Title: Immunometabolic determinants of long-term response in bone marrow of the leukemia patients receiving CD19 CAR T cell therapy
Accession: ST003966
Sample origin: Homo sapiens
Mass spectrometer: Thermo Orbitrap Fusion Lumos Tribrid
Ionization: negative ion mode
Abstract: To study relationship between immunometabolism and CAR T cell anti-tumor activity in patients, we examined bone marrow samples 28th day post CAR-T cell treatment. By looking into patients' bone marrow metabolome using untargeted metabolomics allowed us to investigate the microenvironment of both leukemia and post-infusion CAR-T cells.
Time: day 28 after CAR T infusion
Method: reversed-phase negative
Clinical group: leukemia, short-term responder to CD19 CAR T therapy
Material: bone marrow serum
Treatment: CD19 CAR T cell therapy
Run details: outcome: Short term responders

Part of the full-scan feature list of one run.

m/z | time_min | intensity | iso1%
123.946 | 0.04 | 1.3e6 | -
562.727 | 0.04 | 1.2e6 | 28
599.717 | 0.04 | 9.6e5 | 21
189.932 | 0.04 | 8.8e5 | 11
486.786 | 0.04 | 8.7e5 | -
708.658 | 0.04 | 7.9e5 | 31
414.802 | 0.04 | 5.3e5 | -
349.867 | 0.04 | 4.9e5 | 11
474.781 | 0.04 | 4.2e5 | 48
624.708 | 0.04 | 4.1e5 | -
408.823 | 0.04 | 3.6e5 | -
192.929 | 0.04 | 3.3e5 | -
620.712 | 0.04 | 3.2e5 | -
488.766 | 0.04 | 3.2e5 | -
147.939 | 0.04 | 3.1e5 | -
597.722 | 0.04 | 2.7e5 | -
561.731 | 0.04 | 2.7e5 | -
560.732 | 0.04 | 2.5e5 | -
484.771 | 0.04 | 2.4e5 | -
621.711 | 0.04 | 2.2e5 | -
707.661 | 0.04 | 2.1e5 | -
188.913 | 0.04 | 2.0e5 | -
316.871 | 0.04 | 1.9e5 | -
566.722 | 0.04 | 1.7e5 | -
485.769 | 0.04 | 1.7e5 | -
578.722 | 0.04 | 1.7e5 | -
404.847 | 0.05 | 7.4e5 | 11
466.817 | 0.05 | 4.4e5 | -
415.801 | 0.05 | 3.6e5 | -
472.761 | 0.05 | 3.3e5 | 25
618.765 | 0.05 | 2.2e5 | -
706.662 | 0.05 | 2.2e5 | -
270.866 | 0.05 | 1.8e5 | -
320.887 | 0.06 | 5.1e5 | -
258.916 | 0.06 | 5.0e5 | -
342.871 | 0.06 | 3.4e5 | -
472.834 | 0.06 | 2.7e5 | -
464.798 | 0.06 | 2.0e5 | -
298.835 | 0.06 | 1.9e5 | -
207.919 | 0.06 | 1.9e5 | -
544.690 | 0.06 | 1.8e5 | -
343.870 | 0.07 | 3.2e5 | -
667.705 | 0.07 | 2.6e5 | -
325.833 | 0.07 | 1.8e5 | -
362.784 | 0.07 | 1.8e5 | -
304.909 | 0.07 | 1.8e5 | -
146.923 | 0.08 | 3.2e5 | -
601.718 | 0.09 | 2.6e5 | -
348.844 | 0.09 | 2.5e5 | -
656.716 | 0.09 | 2.0e5 | -
180.900 | 0.10 | 1.1e6 | -
136.910 | 0.10 | 7.9e5 | -
521.774 | 0.10 | 6.5e5 | -
182.897 | 0.10 | 4.4e5 | -
318.868 | 0.10 | 3.7e5 | -
466.795 | 0.10 | 3.5e5 | 17
451.791 | 0.10 | 3.1e5 | -
494.790 | 0.10 | 2.9e5 | 25
138.907 | 0.10 | 2.4e5 | -
412.854 | 0.10 | 2.1e5 | -
294.831 | 0.11 | 1.7e5 | -
420.790 | 0.11 | 2.7e5 | -
263.866 | 0.11 | 2.3e5 | -
385.833 | 0.11 | 2.3e5 | -
607.725 | 0.11 | 2.3e5 | 28
452.790 | 0.11 | 1.8e5 | -
134.865 | 0.13 | 7.4e5 | -
305.861 | 0.13 | 4.5e5 | -
290.854 | 0.13 | 4.0e5 | -
455.787 | 0.13 | 3.4e5 | -
136.863 | 0.13 | 2.8e5 | -
375.843 | 0.13 | 4.2e5 | -
346.866 | 0.13 | 2.2e5 | -
461.795 | 0.15 | 4.9e5 | 19
370.791 | 0.15 | 1.9e5 | -
496.789 | 0.15 | 1.8e5 | 43
132.868 | 0.16 | 9.6e5 | -
498.784 | 0.16 | 9.0e5 | -
170.871 | 0.16 | 2.4e5 | -
154.974 | 0.16 | 2.2e5 | -
126.881 | 0.16 | 2.0e5 | -
469.781 | 0.17 | 3.4e5 | -
162.894 | 0.22 | 3.1e5 | -
407.782 | 0.22 | 2.9e5 | -
297.827 | 0.22 | 2.8e5 | -
274.859 | 0.22 | 1.7e5 | -
306.859 | 0.23 | 1.8e5 | -
348.861 | 0.24 | 1.7e5 | -
156.895 | 0.25 | 1.9e5 | -
180.974 | 0.26 | 5.6e5 | -
190.888 | 0.26 | 2.4e5 | -
178.978 | 0.26 | 4.8e5 | -
142.947 | 0.26 | 3.4e5 | -
159.894 | 0.26 | 2.0e5 | -
206.973 | 0.27 | 6.4e5 | -
233.931 | 0.27 | 6.1e5 | -
236.929 | 0.27 | 4.3e5 | -
500.784 | 0.27 | 2.4e5 | -
163.941 | 0.27 | 2.4e5 | -
118.927 | 0.29 | 3.2e5 | -
